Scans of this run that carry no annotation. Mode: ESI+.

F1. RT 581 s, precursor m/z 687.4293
mass <- c(207.0285, 223.0244, 225.0376, 249.0038, 251.0141, 255.0096, 279.0085, 295.0039, 297.0241, 298.0266, 301.0192, 313.0203, 314.0204, 315.0323, 316.0378, 371.0989, 428.1625, 685.4325)
RelativeIntensity <- c(137, 112, 395, 72, 163, 135, 68, 88, 999, 99, 87, 70, 62, 877, 166, 153, 61, 59)

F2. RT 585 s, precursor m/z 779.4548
mass <- c(115.0777, 117.0909, 157.1211, 173.1199, 175.1323, 215.1663, 233.1738, 291.2148, 349.2592, 350.2600, 413.2704, 425.3132, 447.2841, 465.3400, 563.3705, 621.4198, 728.5030, 779.4534)
RelativeIntensity <- c(124, 342, 79, 84, 341, 102, 310, 117, 108, 72, 77, 108, 88, 86, 85, 84, 77, 999)

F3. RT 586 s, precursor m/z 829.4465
mass <- c(93.0714, 95.0889, 134.0863, 147.0935, 175.0475, 184.0721, 309.2823, 365.1376, 409.2620, 415.4866, 489.3546, 524.3734, 535.3195, 543.2180, 825.6081, 827.4708, 827.6007, 829.4424)
RelativeIntensity <- c(106, 76, 83, 93, 89, 82, 105, 149, 79, 77, 144, 77, 138, 97, 143, 111, 231, 999)

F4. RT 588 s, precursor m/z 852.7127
mass <- c(113.1308, 153.1348, 175.1371, 187.0208, 199.1337, 224.1555, 227.2369, 247.1664, 283.2635, 284.2681, 327.2881, 339.3428, 365.1438, 483.3797, 507.3709, 737.4733, 850.4453, 852.7003)
RelativeIntensity <- c(86, 74, 103, 79, 93, 77, 71, 77, 999, 85, 108, 75, 96, 154, 75, 72, 114, 223)

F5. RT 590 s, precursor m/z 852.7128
mass <- c(133.0903, 141.0913, 210.9757, 249.1529, 283.2602, 284.2653, 295.1992, 331.2077, 360.9869, 372.2259, 463.3234, 495.3026, 627.4516, 837.5090, 849.5571, 850.0605, 850.5308, 852.7040)
RelativeIntensity <- c(61, 65, 76, 60, 999, 197, 89, 101, 77, 76, 56, 60, 65, 59, 81, 61, 61, 163)

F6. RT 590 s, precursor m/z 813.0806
mass <- c(117.0917, 157.1222, 175.1333, 186.1236, 215.1407, 233.1731, 291.2125, 302.2070, 349.2540, 389.2555, 447.2906, 505.3380, 621.4240, 737.4926, 809.6820, 810.6037, 811.5602, 813.0904)
RelativeIntensity <- c(999, 701, 907, 303, 484, 819, 241, 230, 374, 326, 349, 360, 271, 283, 343, 581, 250, 326)

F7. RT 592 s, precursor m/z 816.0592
mass <- c(117.0925, 175.1338, 186.1228, 215.1436, 233.1728, 244.1646, 273.1877, 389.2499, 447.2898, 505.3317, 563.3749, 621.4199, 737.5024, 795.5590, 813.5804, 813.6381, 814.0819, 816.0559)
RelativeIntensity <- c(292, 155, 223, 231, 225, 132, 251, 183, 131, 192, 139, 140, 193, 130, 420, 256, 227, 999)

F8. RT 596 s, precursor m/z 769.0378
mass <- c(87.0435, 117.0915, 175.1346, 203.1266, 207.1055, 233.1729, 261.2223, 283.2617, 284.2568, 337.1036, 765.4221, 765.6306, 765.6648, 766.4391, 766.5380, 767.4458, 767.5157, 769.0369)
RelativeIntensity <- c(913, 890, 747, 894, 542, 732, 898, 999, 623, 596, 558, 534, 646, 616, 952, 534, 802, 654)

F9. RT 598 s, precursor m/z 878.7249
mass <- c(127.1423, 134.1186, 233.1644, 244.1746, 294.2356, 309.2774, 310.2811, 311.2835, 421.3479, 476.3360, 495.1497, 533.3738, 534.3840, 535.3907, 874.6710, 876.6413, 876.7157, 878.7283)
RelativeIntensity <- c(96, 101, 108, 98, 122, 999, 486, 109, 106, 102, 93, 346, 210, 140, 152, 103, 106, 658)

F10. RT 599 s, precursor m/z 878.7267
mass <- c(137.1381, 163.0713, 208.2097, 233.1763, 309.2772, 310.2807, 371.3749, 379.1987, 467.8066, 497.3249, 533.3760, 534.3689, 535.4268, 655.2933, 660.5949, 678.6011, 876.6008, 878.7200)
RelativeIntensity <- c(57, 79, 51, 68, 999, 146, 51, 54, 53, 51, 244, 58, 55, 58, 59, 99, 93, 293)

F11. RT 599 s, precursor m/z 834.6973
mass <- c(177.1141, 277.2190, 283.2576, 309.2792, 310.2791, 311.2822, 335.1447, 341.0088, 379.0670, 420.2404, 453.1271, 491.2942, 611.2533, 699.4483, 735.4031, 781.4407, 831.4990, 834.6882)
RelativeIntensity <- c(107, 132, 104, 999, 174, 106, 87, 151, 190, 102, 108, 88, 89, 87, 87, 95, 87, 205)

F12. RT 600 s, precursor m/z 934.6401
mass <- c(337.1045, 403.0701, 471.2341, 472.2446, 527.2973, 528.3003, 581.2404, 619.2856, 620.2867, 637.2997, 638.3049, 693.3668, 694.3910, 731.4198, 749.4249, 750.4344, 932.6553, 934.6431)
RelativeIntensity <- c(226, 201, 512, 193, 697, 500, 539, 461, 309, 830, 203, 999, 219, 201, 550, 275, 214, 272)

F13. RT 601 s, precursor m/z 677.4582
mass <- c(133.0860, 177.1056, 227.1241, 239.0920, 245.0766, 245.1376, 245.1770, 283.2600, 301.2197, 337.1028, 338.1054, 365.1351, 366.1419, 674.5001, 674.5264, 675.4842, 675.5344, 677.4586)
RelativeIntensity <- c(49, 42, 42, 62, 45, 65, 45, 66, 45, 491, 74, 999, 150, 50, 65, 185, 49, 272)

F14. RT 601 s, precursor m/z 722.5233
mass <- c(115.0738, 117.0906, 157.1197, 175.1329, 233.1742, 283.2642, 291.2156, 389.2559, 438.2846, 447.2880, 483.3582, 505.3289, 563.3808, 621.4148, 679.4630, 719.4675, 719.5058, 720.6304)
RelativeIntensity <- c(240, 695, 282, 999, 820, 404, 215, 177, 180, 169, 181, 350, 271, 215, 344, 265, 270, 199)

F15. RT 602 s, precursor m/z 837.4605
mass <- c(117.0921, 157.1267, 167.1478, 175.1348, 216.1116, 233.1773, 309.2792, 310.2796, 335.2192, 437.3381, 531.3973, 770.5378, 834.5898, 834.6981, 835.4748, 835.6086, 835.6741, 837.4585)
RelativeIntensity <- c(109, 107, 76, 112, 92, 92, 999, 251, 87, 85, 77, 133, 156, 182, 209, 125, 135, 942)

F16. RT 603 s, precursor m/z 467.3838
mass <- c(89.0611, 109.0914, 121.0965, 133.0878, 143.0673, 164.9222, 168.0438, 177.0862, 180.1087, 180.9886, 188.0637, 209.1132, 221.1372, 237.0478, 269.2476, 465.3772, 465.4234, 467.3889)
RelativeIntensity <- c(140, 87, 139, 86, 75, 92, 146, 115, 109, 102, 124, 102, 93, 77, 84, 312, 102, 999)

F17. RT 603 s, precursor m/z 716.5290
mass <- c(157.1201, 171.1027, 175.1347, 189.1099, 227.1275, 233.1711, 245.1383, 262.2525, 263.2549, 272.2615, 397.2203, 398.2256, 415.2296, 511.3948, 512.3991, 516.4780, 517.4929, 681.4880)
RelativeIntensity <- c(110, 114, 155, 349, 999, 118, 125, 954, 165, 153, 242, 174, 608, 843, 176, 251, 110, 223)

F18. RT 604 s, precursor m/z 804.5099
mass <- c(251.0118, 269.0366, 283.2636, 287.0349, 323.0026, 341.0132, 342.0149, 359.0234, 365.1400, 381.1526, 397.0738, 415.0869, 471.1453, 527.2112, 800.5439, 801.0451, 801.5381, 802.0560)
RelativeIntensity <- c(158, 216, 710, 160, 186, 999, 325, 710, 181, 170, 148, 504, 475, 532, 191, 149, 279, 169)

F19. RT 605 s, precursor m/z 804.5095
mass <- c(157.1226, 177.1105, 267.0126, 283.2621, 307.0780, 313.0176, 341.0130, 342.0169, 359.0208, 415.0834, 453.1428, 471.1445, 527.2108, 800.5337, 801.0380, 801.5263, 801.5693, 802.0288)
RelativeIntensity <- c(100, 95, 100, 786, 139, 190, 999, 179, 509, 229, 139, 192, 159, 266, 311, 198, 137, 134)

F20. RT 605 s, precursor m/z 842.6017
mass <- c(115.0774, 117.0915, 157.1210, 175.1330, 186.1221, 233.1762, 273.1842, 291.2128, 349.2554, 389.2509, 505.3255, 563.3710, 838.4669, 839.4661, 839.5645, 839.6202, 840.6375, 842.5984)
RelativeIntensity <- c(403, 652, 747, 455, 330, 805, 446, 560, 353, 462, 296, 356, 999, 813, 474, 362, 595, 652)

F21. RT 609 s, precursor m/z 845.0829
mass <- c(117.0919, 157.1212, 175.1332, 186.1231, 215.1458, 233.1755, 244.1662, 273.1853, 447.2929, 505.3371, 563.3759, 621.4182, 679.4583, 795.5439, 842.1013, 842.6032, 843.1119, 845.0822)
RelativeIntensity <- c(164, 141, 215, 255, 277, 228, 303, 282, 220, 156, 294, 172, 136, 147, 331, 568, 200, 999)

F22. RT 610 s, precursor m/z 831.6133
mass <- c(115.0743, 117.0949, 157.1211, 175.1341, 233.1744, 273.1993, 291.2149, 309.2729, 389.2571, 407.2975, 621.4130, 639.3392, 640.3306, 668.6185, 679.4597, 737.4959, 829.5898, 829.6309)
RelativeIntensity <- c(196, 283, 234, 432, 400, 212, 181, 374, 283, 258, 193, 999, 221, 193, 189, 261, 294, 488)

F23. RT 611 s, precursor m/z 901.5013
mass <- c(108.0853, 183.2119, 231.1795, 252.1651, 283.2576, 313.0171, 323.2539, 327.1943, 425.3778, 589.4333, 635.3478, 897.7289, 898.5834, 898.6655, 899.5515, 899.6543, 899.7487, 901.5004)
RelativeIntensity <- c(33, 30, 31, 36, 60, 32, 47, 29, 37, 41, 35, 39, 58, 46, 31, 61, 38, 999)

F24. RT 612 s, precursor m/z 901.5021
mass <- c(99.1042, 125.0938, 233.1824, 262.0957, 283.2585, 309.2789, 337.1068, 365.1439, 449.3368, 452.0674, 471.3187, 617.4196, 635.3333, 897.6469, 899.4651, 899.6143, 899.6821, 901.5054)
RelativeIntensity <- c(28, 35, 30, 26, 42, 49, 25, 25, 26, 27, 36, 30, 31, 25, 31, 57, 40, 999)

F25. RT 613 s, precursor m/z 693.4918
mass <- c(109.1038, 153.0946, 175.1535, 177.0941, 191.1797, 192.0239, 210.1355, 251.0852, 252.0917, 269.1251, 319.1819, 395.3065, 475.3250, 575.4292, 690.4744, 690.5286, 691.4755, 693.4848)
RelativeIntensity <- c(149, 135, 203, 153, 150, 138, 137, 310, 372, 135, 159, 143, 151, 149, 245, 147, 851, 999)

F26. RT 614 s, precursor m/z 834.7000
mass <- c(115.0748, 117.0915, 133.0868, 175.1326, 215.1606, 233.1726, 309.2292, 309.2776, 310.2852, 349.2601, 367.2717, 389.2469, 447.2872, 498.3714, 563.3755, 735.3846, 831.5873, 834.6915)
RelativeIntensity <- c(355, 195, 165, 292, 76, 463, 92, 999, 245, 183, 116, 90, 188, 106, 119, 242, 92, 347)

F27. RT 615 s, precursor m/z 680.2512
mass <- c(107.0915, 113.0877, 159.1453, 221.1515, 238.2270, 283.2619, 284.2562, 337.1034, 338.1080, 345.2153, 365.1348, 365.2543, 366.1422, 367.1372, 677.4480, 677.4911, 677.5566, 678.4696)
RelativeIntensity <- c(22, 24, 26, 30, 24, 37, 21, 318, 133, 22, 999, 27, 200, 50, 31, 83, 28, 37)

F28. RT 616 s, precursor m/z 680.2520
mass <- c(127.0777, 133.0814, 143.1107, 283.2610, 284.2752, 303.2295, 337.1032, 338.1064, 364.1896, 365.1331, 366.0658, 366.1378, 367.1352, 424.3627, 613.4487, 677.4315, 677.4897, 678.4860)
RelativeIntensity <- c(25, 39, 27, 61, 53, 24, 473, 137, 24, 999, 24, 176, 45, 26, 29, 26, 54, 46)

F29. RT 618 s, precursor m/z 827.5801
mass <- c(87.0448, 117.0907, 157.1213, 175.1305, 203.1248, 227.1290, 233.1718, 258.1649, 261.1711, 302.2094, 337.1018, 509.4022, 517.3925, 824.6096, 824.6787, 825.6115, 825.6828, 827.5828)
RelativeIntensity <- c(310, 265, 331, 455, 229, 251, 243, 251, 320, 228, 225, 314, 333, 316, 257, 341, 270, 999)

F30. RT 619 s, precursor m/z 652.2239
mass <- c(95.0831, 215.1500, 233.1152, 258.2185, 337.1042, 338.1054, 429.2928, 518.4088, 649.4603, 649.5005, 650.5091)
RelativeIntensity <- c(23, 22, 53, 20, 999, 202, 20, 25, 40, 118, 56)

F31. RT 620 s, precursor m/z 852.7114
mass <- c(115.0740, 117.0875, 129.0705, 177.1124, 227.1236, 233.1200, 241.1494, 283.2623, 284.2710, 307.2630, 325.2093, 381.1568, 565.4044, 799.8133, 835.5964, 849.4996, 850.5848, 852.7086)
RelativeIntensity <- c(68, 81, 47, 42, 45, 42, 36, 999, 78, 51, 45, 42, 37, 38, 38, 119, 41, 254)

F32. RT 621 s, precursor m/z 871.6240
mass <- c(115.0743, 117.0907, 157.1231, 175.1318, 186.1189, 233.1726, 273.1810, 291.2125, 302.2059, 447.2904, 616.4606, 708.6429, 709.6539, 868.6402, 868.6943, 869.1404, 869.6602, 871.6250)
RelativeIntensity <- c(301, 467, 610, 236, 348, 999, 222, 246, 321, 384, 398, 284, 274, 384, 292, 281, 256, 447)

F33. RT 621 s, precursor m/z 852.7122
mass <- c(115.0816, 133.0845, 157.1220, 173.1330, 177.1088, 233.1686, 271.2617, 283.2603, 284.2631, 315.2828, 506.3911, 647.4748, 699.4284, 850.4971, 850.5650, 850.6282, 850.6656, 852.7033)
RelativeIntensity <- c(81, 91, 76, 57, 62, 165, 96, 999, 173, 72, 70, 57, 66, 80, 71, 75, 88, 304)

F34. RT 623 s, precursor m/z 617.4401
mass <- c(123.0315, 143.1195, 164.9165, 174.9334, 261.1612, 278.2139, 331.1509, 333.1633, 335.2211, 337.1113, 361.2329, 473.3470, 475.3715, 550.3910, 614.4396, 615.4331, 615.5247, 617.4361)
RelativeIntensity <- c(36, 41, 35, 39, 34, 33, 55, 273, 60, 36, 33, 34, 39, 34, 130, 142, 39, 999)

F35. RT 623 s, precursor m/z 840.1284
mass <- c(117.0908, 175.1296, 227.1328, 227.2003, 233.1746, 291.2158, 310.2776, 337.0998, 389.2521, 407.2985, 532.4041, 621.3944, 622.4166, 732.5345, 795.5502, 836.7168, 837.5357, 837.7058)
RelativeIntensity <- c(999, 594, 336, 544, 390, 556, 340, 398, 566, 326, 319, 350, 305, 321, 309, 378, 586, 384)

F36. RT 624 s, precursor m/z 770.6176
mass <- c(109.0657, 109.1004, 134.1023, 143.1079, 177.1658, 180.0629, 199.1704, 219.0973, 244.2148, 283.2383, 323.2566, 337.0955, 365.1254, 766.4832, 766.6561, 767.5902, 768.5768, 770.6241)
RelativeIntensity <- c(111, 104, 114, 126, 98, 99, 209, 99, 99, 110, 152, 208, 119, 184, 128, 128, 123, 999)

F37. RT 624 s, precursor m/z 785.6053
mass <- c(216.9197, 240.1903, 276.2319, 278.2525, 308.2645, 318.1403, 337.1061, 365.1367, 425.3537, 471.2981, 475.3900, 503.2964, 571.5288, 606.5447, 644.5230, 783.5092, 783.5977, 785.6132)
RelativeIntensity <- c(93, 103, 102, 109, 106, 96, 122, 155, 93, 90, 96, 93, 106, 89, 103, 90, 191, 999)

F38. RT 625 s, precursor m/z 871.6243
mass <- c(117.0911, 157.1213, 175.1328, 186.1240, 215.1438, 233.1748, 244.1643, 273.1861, 291.2163, 302.2094, 447.2958, 505.3341, 563.3794, 621.4191, 679.4603, 868.6422, 869.1451, 871.6255)
RelativeIntensity <- c(563, 463, 798, 625, 614, 786, 445, 491, 436, 306, 367, 291, 346, 274, 291, 294, 344, 999)

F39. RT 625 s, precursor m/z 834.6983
mass <- c(183.2101, 195.1315, 309.1856, 309.2784, 310.2832, 337.1041, 507.3753, 517.3723, 519.4013, 547.4089, 629.4597, 634.5676, 635.4686, 831.0607, 831.6012, 831.6566, 832.6607, 834.7028)
RelativeIntensity <- c(61, 53, 53, 999, 280, 59, 56, 64, 75, 61, 48, 61, 51, 52, 62, 59, 59, 409)

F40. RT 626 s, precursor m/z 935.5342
mass <- c(127.1475, 193.1650, 195.1442, 206.1409, 226.9493, 249.0509, 297.2666, 337.0998, 377.3097, 398.3561, 461.3368, 769.3768, 931.7090, 933.5233, 933.6472, 933.7052, 933.7634, 935.5379)
RelativeIntensity <- c(89, 85, 91, 102, 72, 73, 73, 109, 72, 102, 76, 80, 105, 155, 97, 88, 164, 999)

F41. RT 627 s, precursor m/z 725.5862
mass <- c(117.0889, 157.1213, 175.1322, 186.1273, 233.1758, 244.1656, 273.1850, 380.2440, 389.2573, 409.2661, 447.2933, 496.3293, 505.3314, 563.3754, 621.4164, 679.4468, 723.5674, 725.5890)
RelativeIntensity <- c(75, 183, 176, 88, 107, 97, 159, 94, 80, 80, 212, 80, 165, 183, 139, 122, 115, 999)

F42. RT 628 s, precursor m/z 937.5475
mass <- c(117.0880, 179.1446, 196.1599, 226.9451, 251.1274, 389.2439, 413.0285, 458.1384, 469.0973, 497.3240, 526.1725, 670.4507, 677.4681, 934.5794, 935.3464, 935.4479, 935.5336, 937.5461)
RelativeIntensity <- c(20, 14, 15, 15, 14, 21, 17, 15, 22, 14, 15, 14, 15, 15, 14, 35, 485, 999)

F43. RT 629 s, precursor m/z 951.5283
mass <- c(117.0930, 195.1537, 221.1423, 337.1592, 563.3876, 638.4568, 652.3423, 781.3741, 873.6238, 874.1121, 947.7162, 948.6542, 948.6997, 949.4874, 949.5339, 949.6237, 949.6866, 951.5273)
RelativeIntensity <- c(85, 61, 46, 48, 47, 47, 59, 60, 50, 85, 82, 83, 48, 52, 81, 64, 69, 999)

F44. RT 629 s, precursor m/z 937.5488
mass <- c(265.1423, 307.2589, 337.1028, 395.0279, 396.0286, 413.0333, 414.0347, 459.2858, 469.1012, 525.1566, 526.1628, 527.1564, 712.3645, 713.3557, 767.4194, 843.5287, 935.5351, 937.5460)
RelativeIntensity <- c(9, 25, 8, 26, 13, 54, 20, 9, 17, 17, 10, 14, 9, 9, 14, 10, 315, 999)

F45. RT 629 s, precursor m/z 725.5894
mass <- c(115.0760, 175.1314, 186.1263, 215.1458, 244.1661, 291.2195, 389.2485, 409.2675, 438.2773, 447.2908, 467.3185, 505.3252, 563.3684, 621.4216, 679.4552, 722.5693, 723.5662, 725.5865)
RelativeIntensity <- c(104, 230, 73, 79, 64, 109, 74, 83, 82, 209, 85, 90, 82, 110, 106, 66, 124, 999)

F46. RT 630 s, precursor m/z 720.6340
mass <- c(115.0764, 117.0919, 157.1239, 175.1339, 233.1746, 283.2626, 284.2646, 291.2131, 349.2578, 389.2562, 447.2874, 505.3372, 563.3738, 621.4080, 679.4600, 717.4924, 718.4880, 720.6279)
RelativeIntensity <- c(86, 396, 77, 181, 100, 999, 155, 175, 103, 141, 130, 164, 162, 111, 98, 129, 120, 421)

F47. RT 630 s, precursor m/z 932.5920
mass <- c(393.0066, 395.0255, 411.0127, 413.0352, 414.0397, 451.0881, 467.0780, 469.0988, 470.1014, 523.1443, 525.1598, 526.1640, 579.2093, 581.2182, 599.2397, 655.2951, 711.3595, 841.5011)
RelativeIntensity <- c(344, 237, 272, 985, 200, 202, 265, 999, 169, 216, 700, 220, 123, 249, 107, 244, 246, 145)

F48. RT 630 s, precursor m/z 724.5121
mass <- c(115.0755, 117.0923, 157.1209, 175.1308, 215.1420, 233.1736, 273.1841, 283.2610, 284.2648, 291.2142, 389.2518, 447.2913, 496.3288, 505.3320, 563.3877, 621.4186, 721.6312, 722.6274)
RelativeIntensity <- c(387, 713, 358, 557, 352, 999, 593, 801, 476, 321, 607, 621, 361, 537, 338, 342, 374, 344)

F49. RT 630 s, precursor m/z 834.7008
mass <- c(117.0917, 121.0993, 133.0896, 177.1558, 183.2124, 261.2114, 293.2088, 309.2769, 310.2839, 311.2915, 549.4319, 634.5684, 652.5883, 830.6277, 831.5836, 832.6407, 832.6921, 834.7034)
RelativeIntensity <- c(52, 36, 43, 36, 57, 37, 66, 999, 151, 38, 61, 46, 71, 54, 43, 44, 41, 208)

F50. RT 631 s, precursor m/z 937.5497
mass <- c(279.2307, 307.2655, 395.0271, 396.0275, 397.0168, 413.0336, 414.0390, 469.1028, 470.0974, 525.1603, 526.1647, 527.1644, 528.1672, 656.2907, 767.4116, 882.5010, 935.5353, 937.5480)
RelativeIntensity <- c(9, 16, 35, 19, 9, 27, 16, 15, 16, 14, 15, 10, 9, 8, 11, 10, 222, 999)

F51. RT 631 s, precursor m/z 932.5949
mass <- c(393.0089, 395.0233, 411.0183, 413.0353, 414.0364, 451.0858, 467.0859, 469.0946, 470.1016, 523.1445, 525.1613, 526.1591, 581.2236, 582.2223, 599.2282, 655.2930, 711.3570, 841.4986)
RelativeIntensity <- c(200, 839, 133, 800, 154, 123, 233, 999, 150, 156, 685, 215, 319, 124, 119, 386, 284, 240)

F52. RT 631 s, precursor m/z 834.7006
mass <- c(97.0992, 99.1184, 124.0913, 155.1417, 221.1216, 277.2079, 308.2653, 309.2781, 310.2766, 356.3486, 428.3812, 519.4006, 634.5765, 830.5613, 831.5812, 831.6330, 832.5885, 834.7089)
RelativeIntensity <- c(39, 40, 38, 53, 39, 49, 37, 999, 239, 42, 37, 51, 110, 39, 38, 55, 68, 235)

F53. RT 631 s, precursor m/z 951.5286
mass <- c(149.1404, 157.1254, 233.1799, 244.1676, 291.2133, 302.2046, 309.2802, 341.2024, 405.3089, 564.3821, 873.5932, 895.4694, 936.6049, 948.7052, 949.5541, 949.6631, 949.7115, 951.5280)
RelativeIntensity <- c(41, 42, 51, 51, 57, 69, 40, 65, 44, 42, 52, 46, 40, 120, 230, 43, 52, 999)

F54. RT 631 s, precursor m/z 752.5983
mass <- c(133.1098, 151.0906, 227.1990, 228.2047, 255.2311, 276.2735, 309.2678, 311.1084, 337.1008, 363.2014, 379.2061, 455.3060, 457.3208, 592.4388, 748.5740, 750.5234, 750.6152, 752.6084)
RelativeIntensity <- c(47, 53, 999, 111, 107, 49, 60, 50, 70, 51, 57, 48, 76, 47, 57, 81, 51, 694)

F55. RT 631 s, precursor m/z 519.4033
mass <- c(121.0951, 161.9673, 207.1101, 217.1251, 233.1129, 235.1291, 236.1308, 237.1309, 255.2373, 261.1439, 337.1019, 340.2191, 373.3871, 381.3366, 505.3653, 517.3304, 517.3880, 519.4034)
RelativeIntensity <- c(48, 46, 63, 187, 227, 999, 224, 50, 54, 48, 146, 58, 48, 45, 49, 47, 121, 280)

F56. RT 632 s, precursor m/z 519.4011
mass <- c(109.0992, 176.1134, 207.0657, 225.0441, 233.1140, 233.1440, 235.1276, 236.1335, 238.2235, 261.1464, 407.2491, 423.3595, 441.1567, 443.4297, 502.3989, 517.2335, 517.3795, 519.4056)
RelativeIntensity <- c(50, 57, 57, 34, 181, 65, 999, 207, 55, 85, 34, 45, 36, 66, 42, 67, 44, 311)

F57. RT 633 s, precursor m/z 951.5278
mass <- c(220.1003, 273.2055, 283.1453, 301.2014, 365.1277, 392.3589, 618.3820, 635.4323, 695.4325, 873.6122, 874.0854, 875.1151, 947.5449, 947.7139, 948.6960, 949.5567, 949.6854, 951.5268)
RelativeIntensity <- c(46, 57, 48, 61, 54, 67, 51, 54, 50, 87, 49, 51, 54, 84, 53, 530, 107, 999)

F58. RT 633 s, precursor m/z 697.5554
mass <- c(126.1023, 149.0941, 151.1182, 179.1043, 195.1331, 215.0295, 227.1208, 267.1181, 381.1192, 387.2473, 388.2526, 413.2660, 415.2066, 629.4464, 631.4122, 663.4551, 695.5579, 697.5538)
RelativeIntensity <- c(60, 77, 58, 65, 56, 56, 66, 67, 68, 139, 67, 84, 68, 59, 54, 59, 194, 999)

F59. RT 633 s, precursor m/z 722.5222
mass <- c(115.0734, 117.0906, 157.1213, 175.1328, 199.1681, 215.1653, 233.1715, 283.2621, 284.2648, 331.2050, 438.2778, 447.2850, 505.3329, 563.3735, 679.4542, 719.4912, 720.5095, 720.6373)
RelativeIntensity <- c(53, 169, 96, 178, 65, 59, 205, 999, 149, 61, 51, 102, 112, 156, 86, 78, 70, 290)

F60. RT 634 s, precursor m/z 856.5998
mass <- c(99.0796, 115.0706, 117.0916, 157.1230, 158.1287, 175.1312, 233.1725, 234.1774, 273.2006, 316.1954, 319.2073, 345.2202, 349.2633, 407.3001, 545.3962, 853.6373, 854.6320, 856.5984)
RelativeIntensity <- c(105, 149, 337, 328, 103, 339, 338, 145, 126, 119, 138, 124, 132, 146, 105, 127, 999, 435)

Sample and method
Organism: Homo sapiens
MS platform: maXis
Study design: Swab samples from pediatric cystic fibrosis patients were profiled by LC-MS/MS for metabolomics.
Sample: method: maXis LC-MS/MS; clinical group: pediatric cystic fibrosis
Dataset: Pediatric CF samples
Tags: Cystic fibrosis, pediatric
